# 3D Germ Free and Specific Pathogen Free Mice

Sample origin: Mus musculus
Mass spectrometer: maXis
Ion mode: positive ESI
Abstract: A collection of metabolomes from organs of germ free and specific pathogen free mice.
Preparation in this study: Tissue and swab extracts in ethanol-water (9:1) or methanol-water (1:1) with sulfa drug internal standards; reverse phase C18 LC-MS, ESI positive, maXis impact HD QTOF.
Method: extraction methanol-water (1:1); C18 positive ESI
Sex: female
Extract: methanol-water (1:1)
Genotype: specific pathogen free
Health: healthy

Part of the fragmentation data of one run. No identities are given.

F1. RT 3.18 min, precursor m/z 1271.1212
48.0272 77
106.0652 169
157.0874 80
160.0470 60
161.0510 48
174.0450 68
191.0740 85
192.0424 65
303.9420 68
333.0955 91
350.0721 53
350.1156 999
350.1837 76
351.1197 116
351.2513 158
352.0237 59
352.1186 186
355.2685 62
364.0786 67
367.1231 63
373.0850 91
421.2389 46
481.3781 57
692.9624 57
890.1792 65
922.0052 300
923.0189 70
923.0675 130
929.3652 73
958.1024 49
996.5928 79
1029.6639 45
1043.8795 56
1050.8467 51
1093.0704 54
1242.6196 87

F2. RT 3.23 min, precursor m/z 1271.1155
106.0640 262
160.0432 152
160.0636 39
167.0826 92
191.0818 105
192.0506 92
239.1321 51
333.0838 84
334.0911 55
334.1747 79
349.0277 41
349.1132 55
349.1763 40
349.2172 84
350.1164 999
350.1623 77
351.1190 199
352.1113 128
372.1064 62
549.7850 51
734.4275 51
838.1367 47
867.3922 62
922.0120 95
923.0096 90
923.1580 41
932.2761 75
950.1996 72
951.3765 40
998.6825 44
1041.8444 43
1064.7400 70
1119.5166 88
1141.8617 58
1147.5380 51
1196.0043 83

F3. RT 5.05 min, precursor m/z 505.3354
95.0275 98
107.0530 130
130.9087 87
150.0597 94
163.0348 75
223.8993 72
225.0399 85
248.9099 72
255.1519 79
272.0779 74
276.2183 94
295.8866 138
311.2105 89
313.2091 98
318.8241 87
318.8951 85
331.2305 58
337.7021 89
337.9682 68
339.0141 104
339.2191 122
341.2337 98
342.3530 81
346.9919 94
369.2017 85
372.9543 60
373.0733 58
375.9932 77
380.8578 109
382.2518 94
430.0478 75
433.2361 109
457.2982 85
480.7893 96
501.7337 77
505.3352 999

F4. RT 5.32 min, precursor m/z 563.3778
120.0537 122
120.0777 80
125.0354 98
149.0168 100
156.9428 75
157.0275 82
170.0713 122
173.1283 135
218.0104 78
247.1130 89
248.9256 102
276.1192 140
282.8586 80
307.9612 118
325.1375 118
335.9721 122
339.0031 93
347.2325 69
348.4152 95
352.9902 113
357.1705 80
362.8922 107
386.1559 98
393.9408 84
398.9793 67
404.8094 104
414.0847 89
418.0909 69
421.2754 78
430.7612 102
460.9526 64
474.0397 124
479.1648 115
481.2776 73
483.2594 104
563.3755 999

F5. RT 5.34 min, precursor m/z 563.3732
155.0832 96
182.9922 81
189.1035 99
198.0052 76
223.1059 120
239.0677 97
245.0956 96
246.0768 80
250.9181 67
259.1590 94
269.1122 66
272.0977 99
291.2276 105
297.1772 97
306.8497 74
311.1967 119
314.1387 99
321.9197 110
326.9395 94
343.1075 87
353.8948 81
378.1550 85
390.3550 124
405.8983 97
414.8863 193
432.7234 78
442.9889 71
460.4111 90
468.3357 74
469.9891 76
471.9303 78
499.7146 96
500.9017 71
524.9771 90
540.2580 74
563.3746 999

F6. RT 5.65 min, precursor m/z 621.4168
136.9122 108
190.9586 104
198.9041 92
199.0695 80
202.1129 78
204.0647 70
213.0031 78
216.9552 61
244.0231 59
316.0511 63
338.9667 101
343.1922 84
357.8021 70
367.1232 54
369.2172 56
376.9191 71
402.1783 103
404.9897 63
412.8441 70
414.8458 57
415.2224 104
415.9762 104
425.8618 63
427.2453 134
438.9399 57
439.1440 57
446.7498 52
450.8092 61
497.1982 82
515.1176 75
516.7656 66
540.0085 104
542.8253 59
555.7253 103
557.1837 66
621.4193 999

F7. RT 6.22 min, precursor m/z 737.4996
117.0925 140
143.1144 106
168.0347 142
184.0665 118
219.0802 115
234.9943 125
268.1282 106
311.0914 96
311.2597 91
323.1549 96
350.0907 150
378.9904 93
393.2784 113
401.0867 118
406.2026 152
407.2971 123
437.1995 285
437.2589 120
438.1959 91
444.1736 108
464.1721 140
508.1393 162
548.9046 88
551.4971 88
564.6833 98
565.8648 108
576.8931 118
577.3134 128
600.8615 110
640.8673 98
641.3203 130
650.1348 120
674.1130 93
678.3207 88
679.1442 140
737.4998 999

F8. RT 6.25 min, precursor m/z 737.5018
104.1078 87
117.0913 83
136.0762 108
148.0141 96
151.0061 87
182.0926 82
184.0751 87
231.1616 85
236.0500 99
282.9091 117
295.1215 94
304.9793 108
313.1039 85
313.2693 114
423.0608 94
437.1906 135
442.2699 96
478.9740 94
481.0688 98
503.2360 89
513.0042 80
518.0094 85
519.0097 119
538.0151 89
550.0793 89
554.7935 90
557.9303 89
571.0455 112
574.2945 96
584.3082 82
586.9443 108
594.0063 85
649.0157 96
659.9135 83
690.7878 126
737.5034 999

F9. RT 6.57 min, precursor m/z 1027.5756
144.0789 77
165.1302 67
173.0471 68
185.1252 71
198.0580 74
216.0623 70
253.9529 69
290.9898 86
327.6942 76
344.2531 74
345.8446 79
362.2794 73
385.2763 162
440.2101 77
460.2910 70
465.2445 69
481.2387 76
483.7093 86
484.2776 202
502.2908 698
502.3836 69
503.2990 275
504.2885 155
511.5544 77
520.3383 85
521.3398 146
522.2715 80
522.3488 86
524.2771 621
525.2778 398
525.3589 98
526.2921 999
527.2974 283
528.2980 148
913.2364 69
1002.5432 73

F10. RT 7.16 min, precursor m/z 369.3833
95.0856 86
105.0346 135
131.9319 149
148.9756 98
156.9428 84
175.1454 86
187.0071 95
203.1002 86
211.0867 135
214.0806 102
221.0026 121
241.1158 109
243.1480 88
268.2648 135
295.1962 109
301.0722 70
320.1529 144
324.3234 999
325.3286 100
326.3328 193
350.3212 95
366.4110 149

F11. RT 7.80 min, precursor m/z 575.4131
115.9640 88
133.1288 102
140.9090 104
165.0870 112
200.1507 52
215.1553 78
217.0167 82
223.1682 106
238.9631 92
247.1100 114
277.1409 112
277.2137 88
295.0768 128
358.9874 62
366.2666 90
375.2151 74
391.9471 48
398.1342 60
400.3863 70
409.2089 132
417.2338 66
419.2095 76
427.7672 78
437.2672 82
440.2484 48
455.2516 56
478.3430 52
480.0792 72
485.1405 46
522.3022 74
568.3311 58
575.4113 999

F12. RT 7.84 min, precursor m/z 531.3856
133.0944 135
156.9379 123
161.0762 163
162.9968 98
164.9772 107
170.0817 79
170.9825 172
174.0004 95
183.0621 149
247.0162 98
247.2444 93
255.0631 109
258.0528 109
277.2170 93
293.1882 63
297.2320 116
318.9378 84
329.0598 95
335.2549 70
365.2136 107
367.2412 114
391.3177 121
401.2817 68
418.3227 121
429.3268 70
433.2858 84
441.0872 114
445.0412 88
471.2395 82
495.2718 79
529.7381 72
531.3854 999

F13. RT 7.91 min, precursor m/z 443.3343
129.0527 85
157.1074 91
185.0984 76
217.1076 86
219.0979 59
221.1536 61
227.9960 128
237.1292 74
251.0599 105
267.0990 69
267.2015 95
291.1768 115
295.1521 76
298.0964 81
311.1862 105
311.2108 134
335.0476 85
343.2218 96
355.8271 61
388.3233 63
406.2188 59
408.6664 103
424.2267 113
430.4357 91
439.1816 44
440.3446 76
441.3245 56
443.3368 999

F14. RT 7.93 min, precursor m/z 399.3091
95.0857 141
98.9822 149
123.0805 144
129.0730 86
131.0862 144
141.0152 131
153.0206 116
163.1491 131
164.9185 121
164.9440 63
189.1608 124
199.0779 199
224.1552 83
240.2308 76
247.0350 119
253.1903 73
266.8895 73
269.2230 101
273.1840 154
288.9287 119
296.2885 179
326.9897 76
328.1446 71
341.8236 71
343.2204 129
344.2277 63
397.3651 124
399.3078 999

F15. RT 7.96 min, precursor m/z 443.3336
72.0921 149
87.0094 117
99.0791 93
105.0714 129
151.0915 92
177.0845 64
182.9519 82
183.9885 84
184.0667 72
237.0220 67
241.0511 108
261.9955 64
272.2485 82
309.1731 43
315.1895 85
321.1462 42
327.0437 43
338.2169 67
341.1955 56
347.0179 90
351.0063 58
353.2257 72
354.7367 69
355.2573 84
385.1879 48
399.2376 37
441.2292 42
441.2960 84
443.3331 999

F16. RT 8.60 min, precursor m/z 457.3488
104.0733 93
111.0741 67
111.1139 112
121.0950 50
125.1000 108
134.0847 62
137.0053 46
153.0182 47
159.1170 88
165.0207 69
172.0916 74
180.9089 61
181.0533 82
187.1514 82
189.0079 77
203.1061 69
206.8971 42
210.0024 53
220.0582 59
232.0812 50
238.0638 45
247.2477 40
262.0568 80
293.1849 82
317.2044 57
339.9521 50
346.2002 61
355.3474 58
367.1881 69
398.7177 55
400.1758 61
454.4464 51
455.2138 58
455.2434 57
455.2731 54
457.3496 999

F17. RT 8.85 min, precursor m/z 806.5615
139.1519 85
142.9362 78
146.9832 95
147.0097 132
153.9615 95
184.0740 999
185.0757 154
186.0815 111
200.9250 124
234.0903 82
288.2063 89
296.9889 91
307.0587 82
314.2727 85
335.2587 87
338.2865 119
341.1736 78
393.0107 107
394.8689 80
406.7599 80
443.3239 91
477.1635 113
504.4362 104
517.8238 93
619.4958 85
621.4715 85
651.5399 78
685.4117 85
688.4908 82
723.6074 93
729.8132 124
753.3712 83
761.6104 80
767.1227 102
802.3357 104
806.5508 87

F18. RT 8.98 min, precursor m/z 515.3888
90.9752 96
113.0751 108
115.0261 103
117.8445 87
124.9376 66
133.0621 92
143.0180 72
144.0169 98
184.0778 103
191.0051 96
203.1058 72
211.1675 72
239.2334 69
246.9285 84
251.0910 69
256.2606 79
257.2442 162
257.7397 58
258.2506 111
270.0420 61
283.2718 92
286.2653 72
312.1649 66
313.0716 71
333.1940 64
371.0447 58
371.1596 64
393.2543 77
469.3250 111
479.3821 77
493.8302 61
512.4990 80
513.1472 75
513.3705 71
513.5075 64
515.3893 999

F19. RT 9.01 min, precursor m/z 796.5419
86.1013 220
110.0497 167
133.0714 135
146.9750 142
167.1236 123
184.0730 999
185.0792 123
187.1484 144
192.0422 119
203.1001 130
224.1074 117
246.0110 158
255.1454 123
267.0614 126
286.0635 123
302.3082 126
329.1208 119
375.2533 123
408.2962 142
461.2085 146
489.9902 126
602.3723 121
611.4252 137
612.4722 176
613.4796 519
614.4859 178
615.4910 135
640.4793 117
668.4060 128
695.3762 165
698.3357 135
736.4483 144
737.4720 837
739.4890 194
740.4133 135
796.5463 370

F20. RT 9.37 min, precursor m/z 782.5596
85.9501 110
87.0464 119
104.1048 175
124.0859 196
147.9849 135
152.0802 151
156.0898 119
175.1113 108
184.0717 999
203.1260 122
207.9992 115
225.1592 124
227.1891 146
279.2794 135
313.2759 115
348.2074 151
361.1336 142
367.3173 126
376.2515 135
390.2841 117
426.7727 128
441.2917 124
547.7733 108
577.3610 110
578.4409 115
625.5062 108
639.5142 108
641.6423 112
644.4601 128
692.1199 117
734.5782 124
743.4567 122
762.1584 146
776.4492 126
778.4445 133
778.5610 117

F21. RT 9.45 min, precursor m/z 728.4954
117.0896 62
133.0852 73
145.0814 82
151.8523 72
173.1230 73
175.1355 81
176.0701 61
184.0741 114
186.1165 81
215.1385 70
233.1906 64
291.2138 60
315.1998 68
315.2810 72
326.7991 64
331.7299 72
388.0096 71
410.1381 68
424.3286 67
508.3317 66
525.3275 66
535.0859 72
596.0275 64
615.1192 60
633.5059 62
666.4702 61
667.4866 72
685.4308 999
685.5703 60
686.3105 66
686.4377 403
686.5510 67
687.4397 114
689.8050 57
698.2729 57
726.5268 89

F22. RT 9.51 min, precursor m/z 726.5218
86.0238 65
119.0951 63
157.1171 118
163.1540 64
175.1316 71
185.1117 86
186.1225 245
193.0020 84
204.1496 78
215.1428 67
233.1745 142
273.1888 90
298.1612 67
302.2079 80
307.1140 84
323.2510 67
331.2302 91
357.1515 62
360.2650 70
389.2539 69
422.7329 80
429.2875 65
432.9751 75
457.8846 81
461.3194 73
468.1286 73
477.8209 91
484.2822 63
510.2425 74
607.3965 70
608.3881 86
650.8641 64
685.4324 999
686.4373 659
687.4355 421
724.5213 87

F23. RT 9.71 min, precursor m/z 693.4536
125.1066 148
171.1046 109
184.0756 128
189.1142 107
195.0568 109
198.9124 142
200.9135 122
211.0901 107
227.1226 115
240.2894 115
311.2983 105
325.3490 132
329.2293 152
340.8100 117
364.1772 119
365.1376 113
367.2602 105
409.2467 105
423.3098 103
439.2646 136
475.2817 122
475.3435 111
505.3505 192
505.4184 130
549.2352 113
550.3445 103
607.3803 173
658.3716 109
675.4813 117
679.4031 111
690.5249 142
691.3045 130
691.4631 206
691.5175 229
691.5705 136
693.4553 999

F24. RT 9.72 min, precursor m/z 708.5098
72.0634 78
88.0452 87
137.1053 92
184.0747 170
185.0723 92
221.1770 75
237.1076 114
340.9861 81
352.0870 98
365.2743 102
398.2253 77
431.9833 78
439.2139 114
447.2076 77
495.2625 692
495.3652 92
496.2649 182
525.3777 93
536.3789 80
551.3306 666
552.3293 509
553.3286 123
591.1265 99
606.2673 83
607.3925 874
608.0159 78
608.3898 311
609.3871 153
610.3950 77
639.3633 92
663.4509 999
664.4518 376
665.4521 129
666.0342 98
706.4642 114
708.5166 131

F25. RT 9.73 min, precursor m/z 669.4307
87.0436 221
117.0878 206
140.0702 84
145.0638 108
145.0806 160
173.1152 93
175.1350 117
199.9201 84
200.1198 168
203.1280 217
206.1441 112
206.8912 78
228.1339 145
233.1664 100
234.1721 88
238.1740 97
242.2778 78
261.1563 76
279.1805 100
327.2305 87
359.2021 78
411.1979 90
429.1928 88
529.3445 79
532.3123 96
607.3495 96
609.3976 100
641.8185 114
653.4636 111
666.4436 168
666.4935 141
666.7731 82
667.3631 126
667.5117 82
667.5690 85
669.4287 999

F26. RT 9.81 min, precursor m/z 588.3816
97.1064 115
115.0816 93
117.0929 93
118.0972 145
138.1360 107
146.9156 93
153.0894 99
157.1229 99
159.1269 127
173.1205 109
175.1218 97
180.8713 119
181.9208 89
196.8710 105
206.1347 145
247.8698 129
264.1815 125
305.1144 111
325.1343 93
343.7705 119
349.2283 101
381.3196 91
383.3213 97
402.7723 127
422.2593 107
423.1997 99
425.7344 91
449.2572 117
449.3177 125
527.0329 101
545.7328 101
565.9545 117
585.4902 97
585.5960 123
586.3948 111
588.3854 999

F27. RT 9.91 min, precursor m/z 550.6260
87.0445 89
111.9744 91
133.0828 141
140.0677 136
151.0108 100
181.9421 127
198.0721 86
213.2147 116
251.2549 139
286.0333 102
289.9938 127
298.3455 70
316.8464 109
353.2814 102
358.1741 168
365.3120 104
383.1343 79
383.2004 116
385.2265 84
394.6669 111
404.1895 95
411.3264 123
417.2416 118
421.2385 89
437.1089 89
438.1152 123
466.2296 123
479.3039 129
492.0913 102
508.3449 79
535.5273 111
537.3505 70
547.2567 104
547.3351 84
548.8948 91
550.6241 999

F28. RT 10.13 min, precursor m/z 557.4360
80.9516 124
130.0868 133
157.1023 133
176.0623 114
184.0640 97
189.0434 80
218.9185 84
225.0490 80
241.1530 111
242.8941 90
252.1350 118
302.8203 105
346.7847 86
355.2723 86
360.0090 57
379.3001 72
383.2515 67
391.3414 99
424.0260 69
442.2821 118
451.2483 82
464.7720 86
497.3401 63
514.9642 88
515.3079 105
519.1770 80
537.3603 74
542.0985 78
548.5648 76
551.3198 59
554.4140 160
554.8868 126
555.3856 99
555.4395 65
555.8378 86
557.4376 999

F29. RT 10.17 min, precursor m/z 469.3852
107.9599 73
121.0687 53
121.0972 57
155.0114 54
156.0402 72
176.0755 72
179.1724 54
184.8832 31
201.1137 70
215.8937 40
216.9435 67
225.1772 31
242.8569 58
271.9861 38
286.9117 57
318.2459 50
323.6804 64
328.1806 77
342.3163 57
359.2173 52
366.3694 54
376.7106 40
386.2850 40
423.2527 59
429.2733 53
431.3887 48
467.3639 54
469.3837 999

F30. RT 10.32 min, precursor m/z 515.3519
116.9894 164
129.0549 159
184.8954 131
190.8980 95
205.9487 62
207.1772 136
226.8925 106
257.2072 102
257.2741 122
283.2644 175
291.1188 81
308.8059 88
309.8198 92
314.7694 81
318.7956 72
332.9764 111
334.1776 78
336.8036 99
343.1330 81
344.2054 115
346.9251 150
351.2444 81
363.7826 88
365.0082 85
381.8048 83
397.7850 69
413.6681 78
415.1815 62
418.7535 76
426.7931 138
457.3348 106
459.3236 113
469.3123 88
469.3984 111
513.4153 159
515.3528 999

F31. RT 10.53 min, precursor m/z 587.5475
90.9771 101
158.9590 59
185.8835 85
189.0515 123
190.9036 90
191.0932 147
202.1750 107
212.1133 77
252.9658 81
282.2773 177
302.9620 118
323.1763 96
361.1639 94
365.2022 103
371.1600 88
382.4073 53
383.3292 112
416.2275 92
421.2470 123
421.2755 127
451.3115 81
483.2465 77
512.0631 118
528.4441 125
538.6742 64
542.3344 81
543.5804 68
546.4344 118
549.3843 123
585.4268 99
585.4543 153
587.5468 999

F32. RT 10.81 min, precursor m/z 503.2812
107.0469 95
107.9806 80
123.1181 78
126.9769 70
132.9913 81
136.0832 83
137.0100 81
140.9563 75
168.0735 70
173.0762 73
184.8917 108
206.9000 70
226.1120 95
226.9527 89
231.2220 116
242.8488 91
259.1239 81
275.0833 92
277.6907 89
284.8180 73
287.1847 84
341.1833 92
353.1774 83
359.9450 103
365.7459 75
369.1410 78
399.2318 188
425.0092 100
437.1968 78
457.2820 191
457.3411 78
458.2844 116
459.2980 75
465.2780 94
501.3767 75
503.2800 999

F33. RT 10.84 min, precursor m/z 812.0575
87.0451 921
88.0471 413
101.0637 347
139.0699 281
145.0851 347
146.0904 329
157.1273 437
175.1272 383
200.1230 742
203.1285 999
204.1274 341
229.1409 467
235.1559 443
261.1677 353
273.1808 431
284.7039 329
287.1846 311
287.6824 455
293.2019 473
305.9728 329
319.2113 371
327.8171 305
352.8859 287
384.9891 419
391.1999 299
487.9952 311
505.3874 359
523.3934 371
551.9922 311
584.9520 293
643.4315 311
645.3187 335
709.3904 299
751.0375 455
758.4919 311
809.5701 311

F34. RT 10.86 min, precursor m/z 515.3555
138.9058 83
176.1018 94
184.8848 85
190.8680 66
200.9220 69
257.9188 96
265.8448 90
285.8083 61
290.9393 74
291.8589 88
297.8526 74
304.9721 61
318.7953 66
319.7939 107
326.8316 82
343.1553 45
343.8148 59
349.1207 61
354.8153 58
373.3116 85
385.2230 117
408.7948 70
411.2622 58
426.7922 70
438.0032 45
450.3281 42
468.7013 88
469.3212 53
472.4313 54
473.3866 46
512.3646 53
512.4951 61
513.3395 77
513.4064 123
513.5036 38
515.3548 999

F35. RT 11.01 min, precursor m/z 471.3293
119.0821 63
135.0046 83
148.9683 142
176.0621 92
187.0315 59
221.0144 112
300.9963 63
301.1619 112
317.7141 83
320.8896 67
345.1243 90
371.1636 56
423.1747 70
427.3107 106
429.3760 54
433.4056 81
449.2907 90
469.3167 59
469.3782 218
471.3273 999

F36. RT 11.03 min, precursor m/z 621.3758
146.9109 84
148.9321 119
148.9830 95
167.0291 88
216.9143 111
221.1093 84
221.1507 90
229.1199 92
229.9090 127
255.1808 86
273.1382 103
281.0564 90
285.8018 107
286.8008 103
289.1114 86
291.2684 113
313.1826 999
313.3431 99
314.1853 228
330.2403 107
345.2171 125
346.2002 103
379.0061 92
408.2728 88
421.4554 95
447.2585 125
455.9181 144
489.3927 109
553.3906 401
554.3981 487
555.3921 271
556.3959 113
573.3669 115
576.4973 111
619.3660 510
621.3687 119

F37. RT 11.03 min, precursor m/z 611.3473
80.9469 118
140.9634 107
151.1087 118
204.9290 142
207.0630 118
240.1694 118
257.1597 93
283.2602 144
299.3076 146
310.3050 107
313.1808 999
313.2270 114
313.9380 91
314.1820 341
314.2269 137
315.1861 139
315.2143 114
327.3351 107
352.8001 190
383.2049 100
417.2382 149
421.2269 128
444.3164 100
454.1753 95
485.3510 116
501.3291 135
541.4186 118
553.3881 825
553.4411 130
554.3942 281
555.3834 195
565.5604 91
569.0520 109
588.8722 109
609.3505 109
609.5076 179

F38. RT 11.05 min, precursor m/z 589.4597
80.9497 68
85.1027 55
117.0971 67
162.0518 48
175.0324 62
195.1123 50
216.9288 82
222.1212 71
243.8522 73
300.7827 66
306.9889 54
314.1985 63
342.7725 68
343.2658 52
344.2093 63
385.1879 48
400.7603 49
410.1745 49
447.7249 86
505.3237 46
513.2333 52
519.6933 57
529.4453 49
543.2977 48
543.4645 61
565.3945 47
584.8700 49
585.7838 47
587.2499 48
587.3436 52
587.4151 61
587.4289 51
587.5457 999
587.6107 66

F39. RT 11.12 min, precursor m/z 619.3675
105.0082 123
132.1010 116
133.1013 125
163.1415 128
173.9769 102
182.1194 121
189.0106 114
190.8982 156
226.9556 147
228.9213 109
237.1139 107
241.0975 128
256.8250 114
291.2242 156
293.1474 104
326.9467 107
330.2113 107
331.2054 118
356.2209 114
371.1525 142
384.9501 121
442.7296 107
451.2568 111
489.2475 109
512.7113 154
553.3817 241
567.3887 118
573.3695 133
612.4457 114
616.4849 111
616.5849 133
617.2649 170
617.3069 111
617.3978 147
617.4847 107
619.3643 999

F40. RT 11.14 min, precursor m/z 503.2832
90.9754 101
162.9944 106
178.9997 97
181.0909 101
184.8931 110
201.0491 133
208.0339 101
208.1314 95
211.8792 99
226.9528 81
235.1317 77
242.8447 106
282.9593 122
283.2503 99
297.0679 83
314.2764 110
318.9950 166
333.2383 83
335.1679 77
375.0038 90
398.2933 146
399.2168 92
399.2619 67
411.2746 101
448.0115 101
457.2721 391
458.2473 122
458.2800 128
459.2819 90
462.0551 85
463.7231 77
466.2349 101
500.3196 108
501.3503 142
501.4318 232
503.2847 999
